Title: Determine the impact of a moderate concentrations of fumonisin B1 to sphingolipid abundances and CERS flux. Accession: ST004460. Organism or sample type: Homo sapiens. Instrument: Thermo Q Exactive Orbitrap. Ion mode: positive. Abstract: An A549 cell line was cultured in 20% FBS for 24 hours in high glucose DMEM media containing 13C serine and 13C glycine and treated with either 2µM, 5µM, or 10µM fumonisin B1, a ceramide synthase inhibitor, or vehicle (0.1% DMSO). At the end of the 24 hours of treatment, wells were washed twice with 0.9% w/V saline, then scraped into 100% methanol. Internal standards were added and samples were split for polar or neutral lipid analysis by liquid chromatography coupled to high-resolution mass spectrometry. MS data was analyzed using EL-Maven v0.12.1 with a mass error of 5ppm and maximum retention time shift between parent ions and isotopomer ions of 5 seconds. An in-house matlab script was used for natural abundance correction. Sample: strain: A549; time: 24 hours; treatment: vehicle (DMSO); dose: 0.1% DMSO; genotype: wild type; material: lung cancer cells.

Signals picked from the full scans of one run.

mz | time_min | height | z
768.588 | 12.30 | 1.7e7 | 1
764.640 | 12.30 | 1.0e7 | 1
758.570 | 12.30 | 7.0e6 | 1
1492.205 | 12.30 | 2.4e6 | 1
849.633 | 12.30 | 2.3e6 | -
800.617 | 12.31 | 4.0e7 | 1
822.598 | 12.31 | 2.6e6 | 1
732.590 | 12.31 | 2.5e6 | 1
704.560 | 12.31 | 2.3e6 | -
812.617 | 12.32 | 9.1e7 | 1
684.203 | 12.32 | 1.6e7 | 1
848.771 | 12.32 | 5.9e6 | 1
818.606 | 12.32 | 5.6e6 | 1
776.559 | 12.33 | 3.2e7 | 1
770.606 | 12.33 | 2.5e7 | 1
770.570 | 12.33 | 1.3e7 | -
798.541 | 12.33 | 2.2e6 | 1
759.638 | 12.34 | 9.2e6 | 1
850.634 | 12.35 | 2.1e6 | -
874.311 | 12.36 | 4.0e7 | 1
728.559 | 12.36 | 2.6e7 | 1
784.583 | 12.36 | 1.0e7 | 1
720.555 | 12.36 | 5.1e6 | 1
734.606 | 12.36 | 3.0e6 | 1
896.293 | 12.36 | 2.2e6 | 1
762.601 | 12.37 | 2.0e8 | 1
891.338 | 12.37 | 1.1e7 | 1
685.436 | 12.37 | 9.9e6 | 1
551.329 | 12.37 | 9.8e6 | 1
495.266 | 12.37 | 6.5e6 | 1
740.560 | 12.37 | 2.5e6 | 1
1325.901 | 12.37 | 2.1e6 | 1
663.454 | 12.38 | 4.2e8 | 1
680.480 | 12.38 | 7.3e7 | 1
607.391 | 12.38 | 3.1e7 | 1
1425.049 | 12.38 | 3.1e6 | 1
1342.928 | 12.39 | 5.5e7 | 1
794.606 | 12.39 | 2.4e7 | 1
723.512 | 12.39 | 5.0e6 | 1
1347.884 | 12.39 | 2.9e6 | 1
2005.376 | 12.39 | 2.4e6 | 1
439.203 | 12.39 | 2.2e6 | 1
721.507 | 12.39 | 2.1e6 | 1
794.710 | 12.39 | 3.2e7 | 1
752.560 | 12.40 | 1.8e8 | 1
772.622 | 12.40 | 4.5e7 | 1
785.654 | 12.40 | 1.6e7 | 1
1504.112 | 12.40 | 9.1e6 | 1
888.648 | 12.40 | 6.4e6 | 1
1514.153 | 12.40 | 4.6e6 | 1
611.540 | 12.41 | 9.3e6 | 1
774.541 | 12.41 | 9.2e6 | 1
922.787 | 12.41 | 8.3e6 | 1
820.622 | 12.41 | 6.9e6 | 1
838.632 | 12.42 | 2.3e7 | 1
581.600 | 12.44 | 1.2e7 | 1
599.611 | 12.44 | 6.4e6 | 1
788.335 | 12.45 | 6.4e6 | 1
1540.170 | 12.45 | 5.7e6 | 1
1551.215 | 12.45 | 2.1e6 | 1
796.621 | 12.46 | 2.3e7 | 1
770.571 | 12.46 | 1.6e7 | 1
1498.121 | 12.46 | 3.4e6 | 1
826.632 | 12.46 | 3.1e6 | 1
805.359 | 12.46 | 2.8e6 | 1
629.551 | 12.46 | 3.2e6 | -
1276.355 | 12.46 | 2.2e6 | -
1543.186 | 12.47 | 2.3e6 | 1
1558.175 | 12.47 | 2.1e6 | 1
1550.210 | 12.47 | 2.1e6 | -
788.617 | 12.48 | 6.8e8 | 1
746.570 | 12.48 | 1.3e8 | 1
605.551 | 12.48 | 3.3e7 | 1
1576.227 | 12.48 | 2.5e7 | 1
1534.180 | 12.48 | 1.3e7 | 1
810.599 | 12.49 | 3.1e7 | 1
1492.133 | 12.49 | 5.5e6 | 1
826.573 | 12.49 | 2.6e6 | 1
778.576 | 12.50 | 1.2e7 | 1
1277.356 | 12.50 | 2.6e6 | 1
756.582 | 12.50 | 2.3e6 | 1
796.585 | 12.53 | 5.5e6 | 1
716.560 | 12.53 | 4.1e6 | 1
758.606 | 12.53 | 3.5e6 | 1
770.559 | 12.53 | 2.1e6 | 1
811.669 | 12.54 | 3.9e7 | 1
549.488 | 12.54 | 3.0e6 | 1
584.525 | 12.54 | 2.9e6 | 1
776.618 | 12.55 | 4.6e6 | 1
833.651 | 12.56 | 3.0e6 | 1
780.587 | 12.56 | 2.7e6 | 1
822.638 | 12.57 | 4.8e6 | 1
814.633 | 12.58 | 1.2e8 | 1
772.586 | 12.58 | 1.7e7 | 1
631.567 | 12.58 | 2.8e6 | 1
760.622 | 12.59 | 4.9e6 | 1
836.615 | 12.59 | 1.3e7 | 1
977.317 | 12.61 | 1.2e7 | 1
960.290 | 12.62 | 1.5e7 | 1
864.649 | 12.62 | 8.9e6 | 1
